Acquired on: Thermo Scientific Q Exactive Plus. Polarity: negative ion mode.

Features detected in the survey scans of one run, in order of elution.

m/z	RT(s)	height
861.5693	734	1.1e6
865.5091	734	4.5e5
315.1366	734	1.6e5
521.3484	734	1.5e5
869.5366	734	1.0e5
878.6265	735	4.8e5
499.1997	735	2.4e5
95.1784	735	2.2e5
703.3361	735	2.0e5
471.2596	735	1.9e5
232.9314	735	1.8e5
759.3099	736	1.1e6
484.2835	736	5.6e5
112.0779	736	4.8e5
187.9418	736	3.1e5
589.2333	736	2.9e5
95.2898	736	1.0e5
637.1561	737	6.6e5
773.3260	737	4.7e5
955.5262	737	2.4e5
309.2071	737	2.0e5
807.4404	737	7.8e5
285.2071	737	7.1e5
465.3044	737	3.5e5
499.3099	737	2.5e5
793.4590	737	2.3e5
89.0244	738	9.6e5
315.2540	738	5.6e5
223.0976	738	4.7e5
533.2844	738	2.8e5
404.2478	738	1.2e5
476.3014	739	9.7e5
537.2155	739	5.5e5
529.2837	739	5.4e5
841.6509	739	3.0e5
427.2617	739	3.0e5
537.3255	739	2.7e5
843.6843	739	2.5e5
553.3594	739	1.8e5
821.5789	739	1.7e5
